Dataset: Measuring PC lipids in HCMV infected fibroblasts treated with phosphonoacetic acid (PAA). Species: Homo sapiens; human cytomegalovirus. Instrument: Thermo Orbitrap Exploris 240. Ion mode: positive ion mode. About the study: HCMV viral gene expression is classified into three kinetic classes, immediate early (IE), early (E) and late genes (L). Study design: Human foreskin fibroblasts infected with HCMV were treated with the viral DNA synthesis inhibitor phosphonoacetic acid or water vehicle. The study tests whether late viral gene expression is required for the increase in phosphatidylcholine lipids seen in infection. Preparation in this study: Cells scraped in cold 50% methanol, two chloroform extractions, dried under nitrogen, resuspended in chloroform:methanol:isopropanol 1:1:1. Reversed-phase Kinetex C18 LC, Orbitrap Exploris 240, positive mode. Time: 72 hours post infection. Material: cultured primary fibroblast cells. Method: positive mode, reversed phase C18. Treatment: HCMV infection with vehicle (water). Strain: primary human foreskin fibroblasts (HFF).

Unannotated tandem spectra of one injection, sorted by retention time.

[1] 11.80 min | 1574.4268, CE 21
[1574.4277 / 999 | 355.0701 / 195 | 221.0844 / 173 | 299.0617 / 117 | 225.0429 / 104 | 239.0950 / 103 | 281.0511 / 90 | 429.0889 / 81 | 356.0705 / 68 | 359.0287 / 68 | 341.0177 / 61 | 415.0364 / 45 | 295.1035 / 43 | 285.0090 / 35 | 222.0839 / 35 | 1557.4003 / 33 | 357.0666 / 32 | 430.0889 / 32]

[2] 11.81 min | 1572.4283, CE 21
[1572.4282 / 999 | 355.0698 / 297 | 221.0842 / 234 | 299.0615 / 185 | 429.0890 / 138 | 225.0429 / 134 | 281.0506 / 134 | 359.0278 / 132 | 239.0946 / 118 | 341.0174 / 75 | 415.0359 / 67 | 503.1058 / 44 | 285.0095 / 41 | 295.1030 / 41 | 344.9754 / 24 | 369.1209 / 23 | 167.0552 / 22 | 400.9846 / 18]

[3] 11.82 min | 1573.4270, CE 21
[221.0844 / 999 | 355.0703 / 804 | 299.0621 / 766 | 225.0430 / 665 | 239.0950 / 545 | 356.0692 / 497 | 281.0508 / 412 | 357.0675 / 394 | 300.0623 / 318 | 431.0862 / 316 | 429.0879 / 300 | 282.0520 / 269 | 341.0174 / 253 | 222.0853 / 249 | 301.0596 / 232 | 430.0911 / 229 | 359.0287 / 221 | 223.0809 / 215]

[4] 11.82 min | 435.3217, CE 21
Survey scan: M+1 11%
[435.3249 / 999 | 202.0898 / 567 | 104.0184 / 355 | 281.7507 / 318 | 301.8461 / 315 | 359.0244 / 313 | 199.8586 / 311 | 96.0461 / 307 | 132.1592 / 307 | 209.1089 / 297 | 80.0187 / 293 | 64.0320 / 269]

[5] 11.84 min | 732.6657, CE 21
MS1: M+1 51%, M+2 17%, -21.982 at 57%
[184.0733 / 999 | 732.6680 / 600 | 352.7102 / 99 | 552.5120 / 91 | 98.9859 / 89 | 332.7743 / 88]

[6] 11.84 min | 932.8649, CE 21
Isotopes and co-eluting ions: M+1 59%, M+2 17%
[102.1277 / 999 | 932.8632 / 490 | 128.1005 / 10]

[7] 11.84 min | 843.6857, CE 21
[843.6839 / 999 | 513.5283 / 45 | 382.3814 / 45 | 646.0640 / 42 | 731.6127 / 42 | 322.9391 / 40 | 132.9266 / 39 | 124.1386 / 38]

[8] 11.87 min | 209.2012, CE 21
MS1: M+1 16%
[209.2011 / 999 | 149.0233 / 49 | 167.0339 / 6]

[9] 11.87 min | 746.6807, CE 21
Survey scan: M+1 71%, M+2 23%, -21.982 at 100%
[184.0735 / 999 | 631.5674 / 351 | 549.5386 / 272 | 256.1016 / 265 | 344.1589 / 256 | 283.9300 / 244 | 169.0382 / 238 | 280.9431 / 231 | 163.8326 / 226 | 160.8132 / 222]

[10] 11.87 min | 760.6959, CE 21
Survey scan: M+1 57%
[184.0733 / 999 | 88.1121 / 690 | 299.0620 / 133 | 760.6871 / 123 | 301.0594 / 115 | 417.0349 / 102 | 281.0507 / 100 | 352.8975 / 95 | 80.9479 / 88 | 300.0621 / 78 | 431.0859 / 77 | 505.1034 / 72 | 221.0840 / 68 | 282.0512 / 65 | 355.0687 / 62 | 158.9644 / 60 | 105.0705 / 50 | 310.3155 / 49]

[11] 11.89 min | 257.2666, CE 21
[257.2669 / 999 | 195.0125 / 25 | 196.0048 / 14 | 57.0699 / 8 | 221.2076 / 8 | 102.0913 / 7]

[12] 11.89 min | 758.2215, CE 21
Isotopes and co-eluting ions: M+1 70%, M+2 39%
[758.2215 / 999 | 299.0616 / 277 | 281.0508 / 186 | 355.0703 / 162 | 359.0287 / 136 | 415.0362 / 125 | 184.0731 / 123 | 429.0887 / 116 | 341.0183 / 101 | 503.1064 / 94 | 149.0448 / 92 | 221.0845 / 73 | 239.0949 / 39 | 154.8020 / 33 | 167.0553 / 33 | 475.0027 / 33 | 294.9055 / 31 | 389.6711 / 29]

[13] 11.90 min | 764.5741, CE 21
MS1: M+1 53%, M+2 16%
[102.1276 / 999 | 764.5737 / 378 | 663.4548 / 15]

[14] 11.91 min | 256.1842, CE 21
[256.1841 / 999 | 194.0093 / 47 | 203.0850 / 8 | 88.0757 / 6 | 157.0794 / 5]

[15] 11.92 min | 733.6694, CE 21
[184.0736 / 999 | 535.7365 / 386 | 632.5450 / 347 | 165.9338 / 326 | 202.0663 / 288]

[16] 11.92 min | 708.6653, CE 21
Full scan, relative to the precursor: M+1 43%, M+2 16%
[708.6651 / 999 | 590.1401 / 332 | 175.0602 / 315 | 474.6598 / 289 | 603.3209 / 283 | 521.9870 / 272 | 693.7318 / 265 | 123.9028 / 262 | 90.0037 / 254 | 506.1615 / 253 | 646.3090 / 252 | 236.2173 / 244]

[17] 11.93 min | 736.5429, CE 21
[736.5432 / 999 | 88.1120 / 566 | 663.4540 / 131 | 551.3274 / 95 | 607.3900 / 94 | 495.2657 / 45 | 625.0765 / 39 | 91.8745 / 35 | 292.0009 / 34 | 111.0499 / 31 | 225.1110 / 31 | 529.2587 / 30]

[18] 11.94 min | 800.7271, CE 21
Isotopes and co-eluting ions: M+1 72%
[102.1277 / 999 | 800.7253 / 108 | 85.1012 / 39 | 86.0548 / 37 | 254.9892 / 35 | 240.8332 / 33]

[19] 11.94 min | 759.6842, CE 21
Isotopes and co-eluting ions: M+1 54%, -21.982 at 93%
[184.0732 / 999 | 299.0619 / 776 | 300.0623 / 395 | 759.6841 / 381 | 359.0291 / 326 | 281.0514 / 324 | 360.0287 / 320 | 356.0709 / 289 | 504.1077 / 285 | 355.0692 / 280 | 429.0888 / 253 | 503.1089 / 240 | 430.0912 / 235 | 149.0448 / 226 | 282.0514 / 209 | 416.0375 / 201 | 415.0379 / 195 | 301.0623 / 170]

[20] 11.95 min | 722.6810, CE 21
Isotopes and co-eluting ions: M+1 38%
[607.3902 / 999 | 663.4525 / 874 | 551.3281 / 872 | 495.2633 / 370 | 353.2454 / 177 | 664.4551 / 106 | 354.2494 / 102 | 527.4023 / 90 | 76.0073 / 82 | 625.0760 / 81 | 102.1280 / 80 | 132.0798 / 79 | 280.3051 / 76 | 102.9151 / 76 | 257.9255 / 72 | 173.8796 / 71 | 119.1358 / 69]

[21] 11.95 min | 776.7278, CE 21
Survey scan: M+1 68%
[102.1276 / 999 | 202.0899 / 73 | 776.7257 / 71 | 113.1301 / 48 | 487.9236 / 47 | 222.1562 / 46 | 220.9736 / 46 | 758.8933 / 45]

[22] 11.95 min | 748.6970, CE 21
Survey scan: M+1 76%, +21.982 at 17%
[88.1121 / 999 | 102.1276 / 764 | 748.6993 / 715 | 462.1276 / 449 | 184.0732 / 416]

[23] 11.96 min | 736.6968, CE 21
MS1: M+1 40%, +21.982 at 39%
[88.1121 / 999 | 663.4544 / 182 | 607.3919 / 178 | 551.3271 / 143 | 736.6946 / 69 | 495.2675 / 60 | 490.9504 / 40 | 515.3947 / 39 | 495.0563 / 39 | 664.4579 / 36 | 542.3614 / 36 | 286.7430 / 35 | 186.8468 / 34 | 99.0653 / 33]

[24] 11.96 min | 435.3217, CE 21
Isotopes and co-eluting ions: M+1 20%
[435.3247 / 999 | 380.8065 / 358 | 278.9653 / 350 | 182.9751 / 325 | 52.0254 / 324 | 296.7368 / 319 | 420.4254 / 298 | 64.9546 / 282 | 63.9389 / 275 | 50.0719 / 266]

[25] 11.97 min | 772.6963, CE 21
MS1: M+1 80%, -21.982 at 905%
[184.0738 / 999 | 115.0072 / 597 | 498.0289 / 594 | 99.8517 / 552 | 518.6545 / 538 | 477.1947 / 525 | 566.8924 / 523 | 729.1123 / 493 | 306.1545 / 487 | 317.6769 / 487]

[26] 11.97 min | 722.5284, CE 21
[722.5253 / 999 | 663.4531 / 436 | 551.3283 / 248 | 607.3910 / 221 | 495.2661 / 84 | 274.8716 / 28 | 180.9972 / 27 | 84.8986 / 25]

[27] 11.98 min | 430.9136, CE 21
[158.9640 / 999 | 430.9153 / 192 | 203.0853 / 157 | 64.9775 / 110 | 60.0808 / 72 | 311.2947 / 37 | 132.0757 / 32 | 294.9384 / 31 | 371.9583 / 30 | 388.0596 / 28 | 66.0699 / 27]

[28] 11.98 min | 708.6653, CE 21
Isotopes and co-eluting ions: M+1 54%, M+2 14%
[104.0515 / 999 | 227.2079 / 964 | 445.4524 / 897 | 602.0796 / 836 | 367.3121 / 810]

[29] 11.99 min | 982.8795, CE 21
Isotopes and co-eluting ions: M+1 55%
[982.8831 / 999 | 184.0734 / 179 | 109.8931 / 54 | 182.8133 / 53 | 257.9982 / 51]

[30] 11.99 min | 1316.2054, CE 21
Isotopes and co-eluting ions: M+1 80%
[369.3502 / 999 | 1016.1062 / 770 | 1244.1176 / 720 | 382.8219 / 696 | 922.8267 / 668 | 679.9319 / 661 | 188.9512 / 650 | 260.2540 / 589]

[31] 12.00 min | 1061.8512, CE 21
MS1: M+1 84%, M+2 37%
[413.2659 / 999 | 796.5236 / 74 | 382.8423 / 66 | 705.1136 / 63 | 226.1642 / 62 | 712.1555 / 60]

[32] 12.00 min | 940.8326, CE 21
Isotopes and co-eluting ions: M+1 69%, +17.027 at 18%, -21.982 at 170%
[940.8332 / 999 | 577.1676 / 56 | 410.4420 / 53 | 254.7178 / 52 | 355.1999 / 51 | 753.3249 / 50]

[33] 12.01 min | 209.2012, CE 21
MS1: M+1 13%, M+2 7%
[209.2011 / 999 | 149.0233 / 42 | 167.0339 / 6]

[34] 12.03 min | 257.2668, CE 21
[257.2668 / 999 | 195.0126 / 33 | 194.0092 / 16 | 236.1150 / 8]

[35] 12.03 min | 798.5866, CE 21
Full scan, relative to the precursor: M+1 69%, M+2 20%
[399.7713 / 999 | 329.9026 / 944 | 155.7233 / 876 | 254.9921 / 857 | 176.5442 / 805]

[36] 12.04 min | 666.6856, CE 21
[102.1277 / 999 | 369.3518 / 425 | 666.6876 / 192 | 565.5668 / 151 | 625.0733 / 44 | 497.2720 / 43 | 74.9786 / 40 | 648.2654 / 39 | 278.0127 / 38]

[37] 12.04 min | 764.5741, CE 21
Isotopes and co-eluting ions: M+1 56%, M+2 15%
[102.1276 / 999 | 764.5737 / 362 | 663.4521 / 17 | 607.3900 / 13]

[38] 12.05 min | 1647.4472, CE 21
[221.0844 / 999 | 355.0700 / 980 | 299.0621 / 678 | 225.0429 / 555 | 359.0286 / 516 | 239.0948 / 464 | 281.0511 / 446 | 429.0883 / 407 | 356.0705 / 314 | 341.0177 / 270 | 415.0364 / 227 | 295.1032 / 219 | 222.0853 / 212 | 1647.4507 / 210 | 430.0889 / 206 | 285.0093 / 166 | 503.1062 / 156 | 300.0617 / 156]

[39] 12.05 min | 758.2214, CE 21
[758.2213 / 999 | 299.0615 / 233 | 429.0865 / 144 | 415.0355 / 134 | 281.0512 / 131 | 359.0293 / 118 | 355.0699 / 118 | 184.0731 / 110 | 503.1077 / 80 | 149.0447 / 71 | 341.0175 / 69 | 221.0846 / 50 | 167.0551 / 38 | 239.0949 / 36 | 225.0430 / 35 | 103.9843 / 30 | 616.4422 / 25 | 621.7051 / 25]

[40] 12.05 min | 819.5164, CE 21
[203.0855 / 999 | 156.1749 / 288 | 428.7462 / 247 | 793.5184 / 208]

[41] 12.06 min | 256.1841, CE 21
[256.1840 / 999 | 194.0092 / 43 | 88.0758 / 9 | 125.1071 / 7]

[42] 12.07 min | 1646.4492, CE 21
[1646.4469 / 999 | 355.0700 / 247 | 221.0845 / 197 | 299.0619 / 170 | 225.0432 / 131 | 239.0952 / 113 | 429.0890 / 113 | 281.0509 / 101 | 359.0285 / 78 | 341.0181 / 75 | 415.0363 / 58 | 285.0094 / 50 | 295.1028 / 42 | 1629.4254 / 38 | 369.1223 / 35 | 503.1066 / 33 | 167.0553 / 31 | 400.9839 / 23]

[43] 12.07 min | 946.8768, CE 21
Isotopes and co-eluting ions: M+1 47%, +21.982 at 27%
[102.1277 / 999 | 946.8777 / 537 | 549.6481 / 31 | 196.9749 / 31 | 233.9014 / 30 | 242.9586 / 29]

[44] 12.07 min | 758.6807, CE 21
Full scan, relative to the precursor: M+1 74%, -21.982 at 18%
[299.0620 / 999 | 281.0506 / 656 | 758.6839 / 559 | 429.0891 / 529 | 184.0730 / 472 | 415.0372 / 425 | 359.0287 / 416 | 355.0706 / 402 | 221.0845 / 370 | 503.1080 / 343 | 341.0181 / 340 | 149.0448 / 245 | 225.0427 / 237 | 416.0374 / 234 | 300.0623 / 169 | 239.0946 / 164 | 360.0284 / 158 | 504.1074 / 138]

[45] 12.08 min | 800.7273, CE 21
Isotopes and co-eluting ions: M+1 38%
[102.1277 / 999 | 800.7251 / 105 | 530.0685 / 47 | 558.7020 / 41 | 591.9703 / 39 | 728.9785 / 39 | 192.8594 / 39 | 376.3952 / 38 | 644.2404 / 36 | 115.0215 / 34 | 163.0676 / 32]

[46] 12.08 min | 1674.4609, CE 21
[947.9481 / 999 | 245.6797 / 965 | 201.7051 / 944 | 391.6548 / 941 | 373.9052 / 911 | 175.7628 / 907 | 516.6681 / 904 | 190.1775 / 894 | 282.0154 / 885 | 452.1792 / 882 | 154.8695 / 865 | 221.1885 / 853 | 320.6447 / 792 | 153.0218 / 764]

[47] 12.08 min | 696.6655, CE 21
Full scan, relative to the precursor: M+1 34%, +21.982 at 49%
[329.2450 / 999 | 311.2963 / 464 | 328.9840 / 416 | 366.1542 / 387]

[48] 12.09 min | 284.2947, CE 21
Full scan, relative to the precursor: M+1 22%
[284.2946 / 999 | 88.0758 / 5]

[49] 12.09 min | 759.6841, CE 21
[299.0616 / 999 | 184.0733 / 923 | 300.0622 / 340 | 429.0894 / 319 | 504.1095 / 309 | 356.0710 / 307 | 149.0452 / 306 | 341.0192 / 297 | 759.6821 / 291 | 360.0294 / 282 | 430.0888 / 277 | 359.0292 / 267 | 415.0378 / 266 | 503.1083 / 263 | 281.0519 / 220 | 282.0529 / 214 | 239.0954 / 212 | 431.0861 / 184]

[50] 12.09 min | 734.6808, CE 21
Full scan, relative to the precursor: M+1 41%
[734.6791 / 999 | 184.0736 / 825 | 575.5149 / 344 | 357.4112 / 303 | 121.9668 / 278]

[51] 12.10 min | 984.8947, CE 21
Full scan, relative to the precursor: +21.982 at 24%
[984.8967 / 999 | 184.0733 / 98 | 458.4851 / 61 | 354.2268 / 57 | 221.1901 / 55 | 217.0630 / 53 | 103.1423 / 53 | 284.8774 / 52 | 428.7787 / 50 | 305.8001 / 47]

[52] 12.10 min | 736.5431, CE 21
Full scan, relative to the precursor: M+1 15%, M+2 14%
[736.5427 / 999 | 663.4524 / 148 | 551.3281 / 114 | 607.3900 / 74 | 495.2656 / 32 | 88.1120 / 28 | 675.5403 / 28 | 495.2253 / 27 | 278.0849 / 26 | 413.2673 / 26 | 665.0352 / 25]

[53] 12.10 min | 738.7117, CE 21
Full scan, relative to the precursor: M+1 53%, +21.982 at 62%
[102.1278 / 999 | 665.4620 / 385 | 709.2141 / 270 | 710.1967 / 259 | 522.4896 / 255 | 489.9442 / 249 | 261.7980 / 241 | 290.2109 / 239 | 703.6862 / 218 | 154.8031 / 216]

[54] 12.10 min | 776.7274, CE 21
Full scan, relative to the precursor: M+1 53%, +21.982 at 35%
[102.1277 / 999 | 749.7423 / 58 | 488.2668 / 51 | 134.1797 / 50 | 85.1014 / 50 | 574.8837 / 50 | 378.8195 / 49 | 517.0260 / 44 | 237.9109 / 44 | 568.2889 / 43]

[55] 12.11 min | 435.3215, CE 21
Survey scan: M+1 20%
[435.3253 / 999 | 402.0667 / 268 | 219.8056 / 256 | 96.8584 / 250]

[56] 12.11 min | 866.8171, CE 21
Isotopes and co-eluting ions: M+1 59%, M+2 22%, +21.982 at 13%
[866.8168 / 999 | 528.1300 / 14 | 187.1406 / 13 | 105.9843 / 12 | 103.8515 / 12 | 520.3811 / 12 | 562.4863 / 12 | 262.8572 / 11]

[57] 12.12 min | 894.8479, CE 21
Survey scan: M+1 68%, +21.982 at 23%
[894.8493 / 999 | 130.1262 / 28 | 295.0737 / 26]

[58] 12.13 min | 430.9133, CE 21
[158.9640 / 999 | 430.9143 / 163 | 64.9775 / 129 | 60.0808 / 82 | 208.1879 / 34 | 308.8214 / 33 | 155.1726 / 32 | 404.1180 / 31 | 386.6859 / 30 | 128.9075 / 29 | 124.0437 / 28]

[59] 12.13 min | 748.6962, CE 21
[748.6924 / 999 | 184.0737 / 838 | 88.1123 / 837 | 489.8492 / 837 | 130.1664 / 816 | 366.7363 / 753 | 91.9085 / 726 | 379.2577 / 711 | 192.8009 / 698 | 494.6920 / 695 | 146.1665 / 677 | 432.2784 / 673 | 133.1433 / 669 | 163.9118 / 653]

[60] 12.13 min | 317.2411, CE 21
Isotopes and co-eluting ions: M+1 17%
[102.1277 / 999 | 88.9226 / 97 | 275.3218 / 85]

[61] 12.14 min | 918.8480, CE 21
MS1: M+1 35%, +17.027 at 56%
[918.8557 / 999 | 99.8639 / 131 | 916.6840 / 112 | 706.0895 / 111 | 391.7832 / 106 | 488.8323 / 98 | 551.5560 / 98 | 658.9197 / 92]

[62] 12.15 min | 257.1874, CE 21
[257.1874 / 999 | 195.0129 / 24 | 196.0056 / 12 | 58.0516 / 12 | 232.9517 / 10 | 76.9792 / 10]

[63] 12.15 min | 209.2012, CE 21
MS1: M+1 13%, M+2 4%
[209.2010 / 999 | 149.0231 / 44]

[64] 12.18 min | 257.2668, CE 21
[257.2668 / 999 | 195.0124 / 24 | 196.0052 / 11 | 126.9117 / 9 | 207.1299 / 8 | 109.0242 / 8 | 248.2685 / 7]

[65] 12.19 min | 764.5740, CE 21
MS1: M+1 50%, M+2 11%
[102.1277 / 999 | 764.5740 / 347]

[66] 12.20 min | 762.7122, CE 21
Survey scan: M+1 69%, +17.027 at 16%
[88.1120 / 999 | 184.0736 / 237 | 762.7120 / 129 | 577.5176 / 97 | 238.0550 / 68 | 260.2953 / 65 | 79.9749 / 64 | 236.8616 / 62 | 308.3334 / 60 | 385.4250 / 60 | 202.1477 / 59 | 129.1707 / 58 | 409.9795 / 58 | 187.7731 / 56 | 114.9716 / 56]

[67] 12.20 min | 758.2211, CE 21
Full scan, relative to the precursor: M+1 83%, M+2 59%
[758.2219 / 999 | 299.0619 / 260 | 415.0361 / 173 | 281.0516 / 155 | 355.0688 / 138 | 184.0732 / 131 | 503.1084 / 129 | 429.0879 / 129 | 359.0276 / 119 | 149.0449 / 72 | 221.0848 / 69 | 341.0190 / 60 | 239.0950 / 58 | 225.0441 / 43 | 385.3563 / 30 | 427.3702 / 29 | 491.0883 / 28 | 167.0556 / 27]

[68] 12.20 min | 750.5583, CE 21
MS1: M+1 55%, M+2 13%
[88.1120 / 999 | 750.5584 / 567 | 607.3884 / 13 | 551.3281 / 12]

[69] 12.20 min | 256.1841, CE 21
[256.1840 / 999 | 194.0093 / 55 | 88.0755 / 6 | 125.1073 / 6 | 174.1056 / 6]

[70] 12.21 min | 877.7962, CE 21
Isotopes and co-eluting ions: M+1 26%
[877.8018 / 999 | 578.5220 / 527 | 577.5193 / 264 | 604.5369 / 207 | 603.5353 / 121 | 549.4872 / 31 | 202.0896 / 29 | 550.4902 / 27 | 605.5450 / 22 | 187.1262 / 21 | 97.1009 / 21 | 239.2379 / 20 | 391.1100 / 19 | 570.6536 / 19 | 606.5557 / 19 | 265.2526 / 18 | 282.9012 / 17 | 286.3145 / 17]

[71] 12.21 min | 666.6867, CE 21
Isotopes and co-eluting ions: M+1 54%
[102.1276 / 999 | 666.6882 / 161 | 565.5686 / 125 | 610.4004 / 39 | 497.2758 / 38 | 569.1024 / 31 | 256.8481 / 30 | 453.7479 / 30 | 250.1791 / 29 | 105.8906 / 27 | 593.6001 / 27]

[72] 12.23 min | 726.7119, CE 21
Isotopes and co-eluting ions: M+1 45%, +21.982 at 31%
[102.1277 / 999 | 373.4323 / 64 | 221.0870 / 61 | 274.0720 / 59]

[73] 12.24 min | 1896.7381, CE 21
[647.5734 / 999 | 1273.1616 / 700 | 648.5767 / 527 | 1272.1584 / 362 | 279.2292 / 147 | 1274.1594 / 72 | 280.2331 / 23 | 369.3517 / 16 | 649.5754 / 15 | 648.6287 / 13]

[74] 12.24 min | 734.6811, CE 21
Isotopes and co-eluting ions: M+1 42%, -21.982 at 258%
[184.0734 / 999 | 395.3550 / 522 | 138.1064 / 521 | 242.9125 / 493 | 184.9928 / 462 | 132.0650 / 447 | 357.2999 / 442 | 78.9158 / 440]
